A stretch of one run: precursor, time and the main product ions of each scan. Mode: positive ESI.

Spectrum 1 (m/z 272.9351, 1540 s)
{"peaks": [[128.9525, 84], [189.1243, 100], [255.2425, 72]]}

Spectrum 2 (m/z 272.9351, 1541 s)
{"peaks": [[71.9545, 10], [95.1035, 20], [105.0932, 10], [124.0667, 10], [133.1633, 20], [142.1032, 11], [151.1598, 12], [158.9472, 42], [160.1155, 44], [161.0777, 15], [163.0993, 14], [167.1776, 14], [175.1510, 14], [176.9370, 13], [183.1434, 9], [185.2118, 11], [195.0941, 13], [198.1435, 23], [199.1384, 24], [203.1303, 23], [212.1368, 8], [215.0717, 54], [217.1826, 23], [237.2755, 19], [241.1719, 16], [244.9992, 11], [255.0214, 100], [256.1695, 40]]}

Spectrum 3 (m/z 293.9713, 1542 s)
{"peaks": [[95.0690, 8], [97.0829, 7], [109.1080, 12], [123.0861, 11], [125.0800, 18], [137.1402, 11], [139.0976, 9], [149.1174, 8], [151.1783, 9], [155.1718, 10], [165.1867, 8], [170.1478, 7], [181.1440, 10], [191.2262, 10], [193.1411, 13], [206.2526, 10], [221.2499, 10], [233.1114, 8], [234.2327, 6], [235.2339, 9], [236.2521, 11], [237.1303, 18], [249.2891, 7], [251.1770, 9], [252.2232, 11], [275.2927, 57], [276.2026, 100], [277.1662, 69]]}

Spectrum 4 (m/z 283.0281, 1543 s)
{"peaks": [[95.0183, 2], [97.0467, 2], [109.1060, 3], [111.0762, 3], [114.0258, 3], [123.0076, 3], [125.0264, 2], [128.0366, 3], [135.0003, 3], [142.0363, 3], [149.0667, 4], [151.0502, 3], [156.0778, 3], [163.0805, 4], [170.1059, 3], [177.1026, 4], [184.1216, 4], [191.1814, 2], [198.1383, 4], [212.2179, 3], [226.1956, 3], [247.2285, 54], [248.2185, 14], [265.2183, 100], [266.2054, 26]]}

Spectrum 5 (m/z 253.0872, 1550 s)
{"peaks": [[59.0072, 24], [83.0897, 2], [85.0562, 3], [97.1015, 4], [109.0533, 5], [111.0295, 3], [123.0880, 9], [124.9901, 3], [137.1443, 4], [139.1627, 5], [143.0442, 2], [154.0134, 3], [165.1414, 3], [169.0488, 4], [175.0533, 4], [177.0767, 7], [179.1081, 7], [193.0945, 33], [195.0632, 45], [196.1410, 20], [197.1737, 5], [207.2449, 7], [209.1105, 2], [211.0683, 52], [212.0702, 3], [217.2389, 4], [235.1965, 100], [236.2264, 14]]}

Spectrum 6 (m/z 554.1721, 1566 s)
{"peaks": [[193.7753, 5], [199.0615, 6], [255.0665, 5], [311.3012, 13], [323.2061, 5], [369.4423, 10], [371.1628, 21], [400.3185, 5], [409.2086, 6], [445.1480, 5], [449.4024, 11], [451.2629, 89], [452.2646, 5], [468.9636, 15], [470.0473, 6], [478.1473, 6], [479.4986, 4], [493.3764, 8], [494.4288, 8], [495.4580, 14], [496.3604, 16], [501.4576, 4], [509.3982, 4], [518.4380, 5], [519.2887, 16], [535.4557, 13], [536.4155, 100], [537.5421, 66]]}

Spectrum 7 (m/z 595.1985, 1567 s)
{"peaks": [[184.0668, 9], [272.8071, 4], [327.3240, 4], [339.4126, 5], [343.9885, 5], [389.2533, 4], [401.4026, 5], [413.4153, 5], [437.1700, 5], [483.4420, 5], [495.5273, 4], [501.3707, 5], [505.4050, 4], [507.4718, 6], [510.3420, 100], [511.4302, 7], [513.1946, 12], [519.5642, 7], [532.5484, 5], [533.7118, 10], [534.5661, 7], [535.4162, 23], [537.2743, 14], [549.5712, 5], [551.0422, 14], [576.4662, 14], [577.5114, 42], [578.4760, 18]]}

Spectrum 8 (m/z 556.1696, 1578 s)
{"peaks": [[137.1368, 8], [199.0593, 13], [223.2015, 7], [247.2513, 10], [311.3612, 22], [312.3310, 17], [340.3451, 7], [362.3086, 9], [368.3577, 7], [371.2521, 17], [373.2110, 9], [415.3647, 7], [469.4558, 7], [471.0640, 28], [471.9623, 10], [492.5022, 8], [493.4991, 11], [496.4286, 22], [497.2853, 48], [498.4342, 34], [513.5001, 29], [520.1040, 11], [521.4177, 24], [526.2745, 9], [537.5040, 43], [538.5197, 100], [539.4740, 79], [547.5782, 28]]}

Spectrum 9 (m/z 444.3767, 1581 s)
{"peaks": [[163.0331, 3], [176.9969, 31], [257.2982, 4], [285.2874, 4], [286.3328, 6], [291.2781, 5], [308.2001, 4], [311.3226, 100], [314.3206, 3], [325.3518, 7], [330.2633, 3], [359.3644, 5], [360.0924, 4], [362.2281, 4], [363.1638, 4], [365.4199, 7], [368.1772, 5], [383.7971, 3], [384.4179, 5], [386.4463, 3], [388.2406, 4], [400.1678, 3], [409.3156, 3], [416.4686, 5], [425.6737, 5], [426.3959, 33], [427.2992, 36], [428.1817, 25]]}

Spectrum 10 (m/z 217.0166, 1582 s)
{"peaks": [[101.0237, 3], [114.0345, 3], [129.0273, 4], [149.1726, 5], [155.0601, 60], [157.0460, 100], [158.1161, 5], [173.0369, 52], [174.1290, 2], [175.1169, 39], [176.2190, 6], [182.2066, 3], [189.1614, 9], [193.8318, 2], [199.1504, 68], [200.1042, 4]]}

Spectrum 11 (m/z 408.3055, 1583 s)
{"peaks": [[150.9513, 2], [166.1066, 2], [220.0502, 20], [221.0820, 100], [222.0829, 19], [248.1349, 11], [249.0992, 34], [250.1068, 99], [250.9956, 2], [266.1262, 79], [267.2321, 4], [294.1604, 7], [322.9790, 2], [327.1848, 13], [334.2792, 14], [348.2275, 6], [349.1476, 6], [350.2858, 3], [351.3314, 3], [362.3038, 70], [363.3970, 7], [366.3260, 2], [389.4605, 3], [390.3488, 28], [391.2714, 13], [406.2769, 27]]}

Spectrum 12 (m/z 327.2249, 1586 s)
{"peaks": [[88.0401, 20], [89.0681, 2], [97.0657, 3], [109.1301, 2], [133.1333, 2], [136.9731, 4], [151.0881, 4], [175.0187, 6], [177.0827, 4], [195.2154, 3], [197.0516, 4], [205.2628, 5], [221.2444, 3], [235.1999, 2], [239.2388, 5], [243.2699, 4], [245.1017, 3], [250.9776, 43], [253.1217, 5], [267.0799, 18], [269.2787, 3], [270.7688, 3], [281.2510, 6], [291.2866, 10], [298.3491, 3], [299.3642, 5], [309.2425, 100], [310.2423, 6]]}

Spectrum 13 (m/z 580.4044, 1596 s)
{"peaks": [[478.4028, 2], [496.3937, 100], [497.3842, 15], [524.3972, 10], [525.4294, 2], [562.4684, 10], [563.5825, 4], [564.2725, 2]]}

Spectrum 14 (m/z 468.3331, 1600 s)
{"peaks": [[294.3145, 56], [295.3179, 45], [296.3210, 100], [312.3250, 24], [313.3285, 22], [314.3315, 56], [393.2950, 5], [394.2968, 22], [449.3193, 4], [450.3227, 66], [468.3329, 86]]}

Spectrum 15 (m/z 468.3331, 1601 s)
{"peaks": [[312.3051, 7], [313.3056, 12], [314.3083, 15], [425.2673, 7], [448.4492, 4], [449.3315, 40], [450.3150, 100]]}

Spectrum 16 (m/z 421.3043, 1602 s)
{"peaks": [[109.1355, 2], [123.1339, 4], [155.0064, 7], [192.8725, 6], [195.1393, 3], [201.0574, 5], [203.0695, 2], [251.2808, 2], [267.2375, 3], [291.2759, 3], [293.2867, 5], [299.2710, 5], [301.2628, 4], [319.3181, 4], [321.3248, 3], [322.2928, 3], [331.1588, 3], [333.3695, 4], [361.3782, 17], [363.3679, 5], [365.3869, 7], [375.3800, 5], [376.3524, 15], [377.3019, 3], [385.3948, 9], [403.3900, 100], [404.3671, 10], [405.2201, 3]]}

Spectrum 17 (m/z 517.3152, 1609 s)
{"peaks": [[181.0962, 7], [235.2223, 9], [237.0546, 7], [279.3420, 7], [308.0815, 8], [309.1065, 12], [321.1328, 14], [323.2281, 34], [329.2699, 8], [333.2632, 7], [352.7557, 10], [377.2757, 12], [401.2852, 9], [412.3548, 12], [432.3669, 7], [435.2106, 7], [443.3070, 14], [457.3089, 43], [459.3429, 16], [461.2599, 14], [473.1638, 12], [481.0053, 9], [482.0443, 22], [499.3441, 100], [500.4182, 23], [501.2552, 8], [502.5180, 9], [508.6841, 14]]}

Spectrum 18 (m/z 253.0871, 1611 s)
{"peaks": [[59.0626, 27], [97.0262, 6], [98.0967, 4], [109.0695, 9], [111.0577, 4], [123.0875, 12], [137.0671, 5], [139.0163, 3], [151.0774, 6], [153.0587, 4], [165.0366, 7], [169.1272, 5], [175.0541, 7], [177.0307, 5], [178.1935, 11], [179.1837, 5], [189.2146, 5], [192.9691, 38], [195.0057, 39], [196.0959, 17], [197.1317, 6], [199.1384, 4], [207.1225, 15], [210.9218, 69], [217.1456, 13], [225.2782, 5], [235.1181, 100], [236.2633, 15]]}

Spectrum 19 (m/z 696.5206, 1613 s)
{"peaks": [[171.0401, 54], [215.0831, 2], [227.1543, 100], [228.2251, 4], [303.2345, 2], [359.3399, 4], [510.2962, 2], [547.0377, 2], [599.6365, 6], [611.1381, 5], [612.3271, 4], [636.2751, 3], [636.9472, 3], [638.0571, 6], [678.6266, 17], [679.5119, 30]]}

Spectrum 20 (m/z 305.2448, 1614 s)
{"peaks": [[83.0226, 11], [109.1447, 6], [123.0489, 4], [135.0072, 41], [136.9928, 7], [139.1019, 5], [147.1219, 4], [149.0250, 15], [151.1176, 22], [161.1465, 4], [163.0763, 8], [165.0752, 29], [175.0547, 100], [177.0783, 13], [178.9937, 10], [189.0369, 12], [191.1570, 3], [203.0605, 15], [205.0453, 4], [217.1629, 9], [231.2589, 6], [245.1493, 7], [247.0998, 8], [249.1164, 11], [259.2260, 10], [269.2339, 4], [287.1844, 91], [288.2256, 9]]}

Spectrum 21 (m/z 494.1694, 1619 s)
{"peaks": [[146.1673, 3], [183.1545, 3], [258.2519, 3], [338.3746, 4], [340.3741, 10], [351.2304, 5], [391.1602, 5], [402.3642, 5], [405.4317, 4], [409.1642, 10], [411.7689, 3], [417.3423, 4], [431.3086, 4], [433.4876, 4], [434.3288, 7], [435.9013, 6], [436.7472, 4], [438.4076, 4], [440.3626, 4], [444.7879, 3], [448.4509, 3], [450.2372, 8], [458.4698, 7], [459.5460, 7], [474.3758, 3], [475.4318, 81], [476.4505, 100], [477.3995, 15]]}

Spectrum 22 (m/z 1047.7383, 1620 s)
{"peaks": [[618.2635, 20], [648.8881, 22], [698.3544, 16], [754.6195, 26], [784.6301, 17], [842.8129, 24], [895.1439, 39], [900.6334, 23], [901.8797, 23], [907.5472, 23], [910.5294, 20], [914.2462, 16], [935.9279, 16], [957.3161, 26], [960.4747, 26], [962.6148, 100], [963.4381, 76], [987.5923, 39], [988.5209, 44], [1000.3872, 16], [1003.2371, 49], [1003.9935, 23], [1005.4620, 40], [1012.0241, 85], [1012.8076, 43], [1017.8793, 19], [1026.9902, 36], [1029.4921, 51]]}

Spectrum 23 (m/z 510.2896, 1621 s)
{"peaks": [[104.1064, 71], [124.9991, 4], [167.9790, 40], [184.0725, 19], [426.3082, 3], [449.2382, 100], [467.2501, 6], [510.2909, 53]]}

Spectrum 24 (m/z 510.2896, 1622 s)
{"peaks": [[167.8811, 11], [449.2558, 100], [450.2796, 10], [491.7688, 3], [492.5273, 10], [493.4685, 7]]}

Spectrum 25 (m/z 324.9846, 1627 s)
{"peaks": [[95.0848, 1], [97.1004, 1], [109.1006, 1], [111.1165, 1], [121.1012, 1], [123.1162, 1], [212.1067, 1], [264.9847, 1], [265.9875, 1], [289.2889, 1], [307.2988, 1], [309.9613, 1], [324.9853, 100]]}

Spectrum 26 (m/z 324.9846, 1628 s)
{"peaks": [[95.0436, 4], [97.0695, 5], [109.0480, 6], [111.1020, 5], [123.0264, 11], [125.0376, 4], [137.0442, 14], [149.0355, 5], [151.1084, 4], [153.0799, 6], [156.9977, 6], [163.1494, 4], [165.0807, 5], [181.1597, 7], [191.1291, 8], [193.1649, 6], [205.2538, 4], [212.0298, 9], [249.2072, 6], [251.0455, 4], [265.1024, 10], [267.1297, 11], [268.2673, 6], [279.2641, 5], [289.2245, 27], [306.2640, 19], [307.2312, 100], [308.2305, 7]]}

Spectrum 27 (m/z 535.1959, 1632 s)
{"peaks": [[181.0586, 5], [295.2585, 7], [347.2839, 6], [405.3047, 7], [417.4196, 5], [421.1345, 6], [431.4066, 5], [447.4480, 13], [450.8464, 9], [453.0197, 6], [459.4056, 8], [460.6934, 7], [461.4002, 7], [472.5205, 5], [473.3994, 6], [475.2950, 27], [476.4675, 14], [477.2864, 21], [488.4903, 5], [489.5043, 10], [490.5908, 8], [491.3549, 8], [492.7261, 5], [500.4593, 6], [516.3403, 15], [517.4939, 100], [518.4294, 9], [526.9363, 6]]}

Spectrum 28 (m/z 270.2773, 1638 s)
{"peaks": [[85.0615, 6], [88.0945, 5], [100.1339, 5], [109.1153, 8], [110.9777, 5], [126.0660, 7], [128.9718, 10], [150.1412, 5], [156.1525, 6], [163.1013, 9], [171.1512, 10], [178.1143, 5], [184.9609, 15], [188.0649, 6], [193.1365, 8], [206.1871, 6], [206.9735, 21], [210.1030, 17], [211.0239, 12], [212.2427, 7], [216.1750, 7], [224.9981, 5], [226.0497, 9], [228.2224, 5], [234.1780, 18], [235.1514, 19], [252.1523, 86], [253.2305, 100]]}

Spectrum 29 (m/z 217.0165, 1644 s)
{"peaks": [[83.1046, 3], [95.1092, 3], [108.9995, 6], [111.0331, 6], [113.0907, 2], [114.0199, 7], [114.9527, 4], [147.0755, 4], [154.9890, 66], [157.0412, 100], [158.0325, 12], [161.1142, 5], [173.0789, 66], [174.0108, 4], [175.0596, 23], [175.9862, 32], [183.1165, 3], [189.0152, 3], [193.9335, 3], [198.1826, 4], [199.0463, 78], [200.0359, 4]]}

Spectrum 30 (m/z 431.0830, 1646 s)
{"peaks": [[311.2980, 16], [312.3267, 4], [318.9163, 4], [320.9514, 7], [341.0302, 15], [342.0302, 16], [343.0164, 100], [343.9709, 3], [359.0081, 2], [360.1035, 2], [360.9856, 10], [373.1744, 3], [413.3758, 7]]}

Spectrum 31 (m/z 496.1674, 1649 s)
{"peaks": [[104.0347, 10], [136.9459, 4], [183.9867, 13], [283.3188, 4], [302.1295, 4], [408.2269, 12], [409.2892, 4], [411.1272, 16], [414.1832, 11], [433.3072, 7], [434.2879, 7], [435.3268, 4], [436.2392, 12], [437.8518, 4], [438.4657, 8], [439.3882, 11], [440.3151, 14], [449.3315, 4], [450.5248, 7], [451.4561, 7], [452.3389, 4], [454.3844, 4], [460.4780, 10], [461.4443, 5], [477.5400, 34], [478.3794, 100], [479.3603, 76], [488.0326, 8]]}

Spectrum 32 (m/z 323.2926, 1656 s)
{"peaks": [[95.0849, 48], [97.1006, 24], [109.0642, 15], [109.1007, 71], [111.1163, 17], [113.0592, 100], [123.0801, 34], [123.1163, 67], [127.0747, 27], [137.0956, 41], [137.1321, 59], [141.0906, 20], [149.1319, 12], [151.1110, 27], [151.1476, 48], [155.1063, 31], [165.1272, 20], [165.1634, 27], [169.1218, 15], [179.1422, 22], [179.1786, 15], [183.1375, 13], [193.1573, 12], [193.1956, 13], [197.1533, 19], [277.2883, 34], [305.2820, 32], [323.2910, 63]]}

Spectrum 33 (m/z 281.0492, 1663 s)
{"peaks": [[81.1019, 5], [95.0662, 5], [97.0576, 3], [109.0466, 3], [110.9875, 2], [113.0442, 2], [114.0465, 2], [123.0920, 7], [137.0273, 5], [142.1337, 3], [149.0942, 3], [151.0955, 4], [165.1393, 2], [170.1389, 3], [179.1485, 5], [182.0939, 2], [184.1332, 2], [207.1922, 4], [221.0935, 9], [222.1367, 2], [223.0962, 3], [225.0743, 3], [235.1378, 10], [245.1445, 26], [246.1701, 15], [263.1811, 100], [264.1948, 26]]}

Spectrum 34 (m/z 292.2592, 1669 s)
{"peaks": [[104.8526, 9], [108.9997, 9], [121.1149, 28], [128.9557, 24], [131.1115, 15], [137.1200, 18], [145.1411, 9], [150.1130, 10], [164.1128, 14], [165.1483, 14], [165.9216, 9], [168.0515, 13], [179.1931, 13], [183.0893, 8], [195.1493, 10], [206.9717, 45], [210.1451, 15], [216.2596, 8], [219.0876, 8], [232.1084, 50], [233.0952, 29], [234.1328, 22], [246.1898, 11], [250.1693, 23], [251.1599, 15], [256.2946, 12], [274.2702, 100], [275.2363, 85]]}

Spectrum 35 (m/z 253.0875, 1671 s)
{"peaks": [[59.0175, 24], [82.9633, 4], [94.9429, 4], [97.1346, 4], [109.0745, 8], [111.0680, 4], [123.0201, 4], [124.9841, 4], [137.1732, 5], [138.0594, 6], [139.0871, 4], [148.9415, 4], [151.0882, 13], [165.2044, 3], [168.9032, 12], [177.0388, 6], [178.9767, 7], [181.2238, 4], [189.0926, 4], [193.0615, 42], [194.9520, 72], [196.1230, 32], [207.0830, 18], [209.1224, 5], [210.9625, 81], [217.2109, 12], [235.1333, 100], [236.1428, 16]]}

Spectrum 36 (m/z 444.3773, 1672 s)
{"peaks": [[156.1290, 3], [285.2137, 3], [286.2122, 4], [287.2630, 4], [300.2861, 60], [311.2340, 17], [312.3518, 5], [325.3407, 7], [342.3787, 3], [346.3069, 3], [356.3448, 7], [357.1916, 3], [358.9877, 7], [360.0704, 6], [368.3272, 6], [370.3135, 6], [371.3071, 5], [384.1842, 14], [385.1681, 5], [386.2169, 14], [387.2311, 7], [388.2983, 16], [408.0183, 4], [409.1904, 5], [412.2594, 3], [426.3856, 100], [427.3057, 32], [429.1485, 11]]}

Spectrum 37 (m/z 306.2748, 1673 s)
{"peaks": [[109.1239, 4], [124.1105, 7], [136.0631, 5], [137.0123, 5], [150.1823, 6], [160.9314, 5], [165.1431, 8], [177.1081, 4], [181.2260, 5], [183.1660, 4], [184.9125, 4], [191.2100, 6], [192.1043, 5], [207.1138, 7], [208.1437, 5], [221.1629, 9], [243.1222, 7], [246.0428, 4], [247.1867, 5], [248.0750, 6], [249.2490, 7], [251.0547, 8], [260.2984, 9], [262.2427, 7], [264.1371, 8], [264.9601, 13], [288.3179, 100], [289.2582, 19]]}

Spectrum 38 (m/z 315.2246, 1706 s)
{"peaks": [[95.0906, 5], [117.0376, 24], [121.0447, 8], [151.1908, 5], [187.1604, 13], [189.1877, 9], [203.1279, 13], [205.2096, 5], [209.1884, 6], [212.1812, 6], [213.1697, 8], [230.1748, 6], [231.1836, 17], [241.0720, 18], [245.2535, 4], [251.2372, 4], [255.0624, 13], [256.0308, 5], [257.2971, 8], [257.9947, 4], [258.9834, 14], [271.0321, 4], [273.0896, 15], [284.3483, 7], [285.0316, 4], [287.1833, 8], [297.2687, 100], [298.1468, 30]]}

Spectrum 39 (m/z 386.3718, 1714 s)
{"peaks": [[130.1365, 2], [186.1765, 2], [244.8695, 3], [255.1364, 4], [300.3278, 5], [310.2357, 2], [325.2917, 9], [326.3027, 5], [330.2560, 3], [340.3625, 4], [350.2618, 4], [351.2469, 5], [368.3484, 100], [369.3740, 30], [377.7058, 2]]}

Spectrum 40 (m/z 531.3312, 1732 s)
{"peaks": [[274.1887, 4], [275.1905, 5], [295.1875, 4], [361.2875, 9], [409.4307, 5], [415.9533, 4], [417.4651, 4], [441.3729, 7], [443.2942, 5], [446.1368, 9], [447.0642, 15], [449.2314, 7], [455.4485, 5], [457.4100, 8], [467.5117, 6], [469.5222, 7], [471.0322, 18], [473.3621, 19], [475.3253, 100], [486.5789, 5], [489.0789, 7], [495.2052, 7], [496.5699, 6], [503.0267, 4], [512.7862, 12], [513.5217, 70], [514.2827, 14], [522.5616, 15]]}

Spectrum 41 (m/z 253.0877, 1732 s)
{"peaks": [[108.9262, 41], [116.9674, 29], [132.9627, 21], [138.1268, 17], [168.9834, 100], [186.2239, 9], [193.0026, 17], [195.0358, 19], [196.1689, 89], [206.1053, 9], [211.0310, 18], [229.9220, 37], [235.1671, 10], [236.2002, 21], [239.9179, 34]]}

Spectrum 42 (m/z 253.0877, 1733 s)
{"peaks": [[95.0355, 3], [111.0949, 3], [123.1181, 6], [127.1296, 3], [129.0645, 5], [137.0928, 5], [138.1758, 11], [139.0501, 3], [140.0542, 2], [149.0940, 5], [151.0800, 10], [153.1908, 3], [168.9781, 8], [174.9502, 6], [176.9588, 5], [178.1688, 7], [179.1133, 8], [191.1228, 5], [193.0144, 38], [194.9599, 50], [196.2381, 22], [197.1709, 4], [207.1319, 6], [211.0157, 57], [217.2309, 12], [225.1398, 7], [235.1490, 100], [236.2267, 9]]}

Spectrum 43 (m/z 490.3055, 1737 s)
{"peaks": [[233.1195, 4], [315.2413, 4], [333.3460, 4], [389.4177, 8], [401.4042, 20], [402.1301, 26], [403.0302, 14], [404.9099, 27], [406.0096, 8], [408.0264, 5], [427.9960, 5], [430.2180, 10], [431.0755, 14], [432.3760, 14], [433.3027, 7], [434.3107, 14], [437.8175, 5], [443.0072, 4], [444.4949, 7], [447.2011, 13], [448.4293, 8], [455.1056, 11], [460.3567, 7], [472.3674, 92], [473.2944, 100], [474.3212, 7], [478.6782, 7], [481.5569, 46]]}

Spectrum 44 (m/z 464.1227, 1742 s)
{"peaks": [[123.0431, 9], [133.1012, 6], [170.9609, 5], [177.0258, 5], [223.2491, 6], [237.1067, 7], [239.1450, 10], [251.2568, 8], [270.2401, 12], [293.0928, 5], [301.1212, 5], [303.2854, 5], [308.2778, 5], [357.3789, 5], [372.1525, 9], [376.2965, 6], [379.0466, 7], [403.2741, 10], [404.2440, 17], [405.3798, 13], [406.3323, 9], [420.3035, 6], [427.4114, 15], [428.4700, 12], [429.3775, 5], [445.3754, 83], [446.3700, 100], [447.2672, 44]]}

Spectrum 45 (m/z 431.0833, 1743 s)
{"peaks": [[311.3484, 8], [320.9868, 3], [341.0622, 17], [342.0475, 15], [343.0411, 100], [344.0936, 2], [359.0874, 2], [360.0876, 2], [361.0118, 11], [413.4608, 4], [415.0170, 4]]}

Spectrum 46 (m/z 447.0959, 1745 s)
{"peaks": [[85.0101, 13], [99.0507, 13], [141.0747, 47], [149.0205, 6], [195.0391, 4], [223.0438, 10], [233.2899, 3], [263.2408, 4], [288.2851, 8], [289.0540, 39], [307.1522, 15], [319.3531, 4], [329.2142, 4], [340.9811, 4], [343.1097, 6], [362.9881, 4], [365.4253, 9], [373.3993, 4], [386.4128, 5], [387.3306, 12], [389.2178, 14], [411.4231, 10], [418.3438, 4], [419.5032, 4], [428.4491, 21], [429.2628, 100], [430.2011, 19], [431.0707, 57]]}

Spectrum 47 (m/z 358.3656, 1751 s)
{"peaks": [[176.9707, 5], [191.0834, 35], [203.1035, 3], [204.1753, 4], [219.1230, 4], [226.1640, 5], [247.1371, 6], [268.0017, 3], [272.3290, 3], [273.0060, 7], [273.7440, 4], [276.9081, 6], [295.0509, 10], [297.3394, 13], [298.1433, 7], [300.0780, 8], [301.0830, 6], [303.1083, 9], [312.3547, 6], [313.3032, 7], [314.2626, 4], [315.3049, 4], [317.0094, 5], [323.2889, 9], [330.2012, 6], [335.8422, 4], [340.2167, 100], [341.2747, 55]]}

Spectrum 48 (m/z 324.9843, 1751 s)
{"peaks": [[95.0850, 1], [97.1003, 1], [109.1006, 1], [111.1166, 1], [121.1005, 1], [123.1166, 1], [149.1305, 1], [233.1637, 1], [264.9860, 2], [265.9870, 2], [289.2862, 1], [296.2935, 1], [307.2601, 1], [307.2968, 1], [309.9614, 1], [324.9855, 100]]}

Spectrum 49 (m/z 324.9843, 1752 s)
{"peaks": [[109.0571, 7], [123.1462, 9], [137.1109, 5], [151.1534, 5], [165.1242, 5], [167.1167, 7], [171.0859, 4], [185.0302, 5], [193.0944, 6], [225.2636, 4], [237.1281, 4], [240.1994, 5], [249.0043, 5], [251.2667, 7], [264.2458, 4], [265.1538, 16], [266.1578, 5], [267.1169, 9], [268.2431, 7], [279.2945, 7], [282.2875, 8], [283.2599, 9], [289.3199, 37], [293.3441, 4], [296.1911, 10], [306.3065, 26], [307.2203, 100], [308.1939, 6]]}

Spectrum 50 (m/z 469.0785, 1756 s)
{"peaks": [[223.1192, 6], [231.1808, 7], [239.2625, 8], [254.3120, 6], [282.1525, 6], [283.2004, 9], [295.2128, 7], [297.2142, 6], [337.3068, 6], [351.2994, 8], [367.4498, 7], [381.3183, 11], [384.0194, 9], [385.0714, 7], [387.3272, 6], [395.2969, 13], [408.4295, 16], [409.4036, 32], [410.2308, 14], [411.0738, 11], [413.3430, 11], [425.4115, 7], [433.3611, 7], [434.5340, 8], [441.9557, 6], [450.5208, 58], [451.5023, 100], [452.4109, 29]]}

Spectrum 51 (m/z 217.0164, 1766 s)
{"peaks": [[114.1254, 10], [114.9564, 2], [118.9557, 3], [130.0738, 2], [143.0328, 12], [155.0958, 52], [157.1429, 100], [158.1359, 7], [161.0453, 5], [173.0853, 63], [175.1243, 20], [176.0630, 24], [189.1183, 7], [194.0886, 6], [199.0769, 82], [200.0655, 9]]}

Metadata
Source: Homo sapiens
Acquired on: LTQ Orbitrap Velos
Preparation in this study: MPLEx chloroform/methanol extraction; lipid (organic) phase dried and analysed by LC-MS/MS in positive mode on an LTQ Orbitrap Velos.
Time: 0 hours
Treatment: MERS-CoV expressing RFP infection
Method: lipidomics, positive mode
Material: Calu-3 2B4 cells
Title: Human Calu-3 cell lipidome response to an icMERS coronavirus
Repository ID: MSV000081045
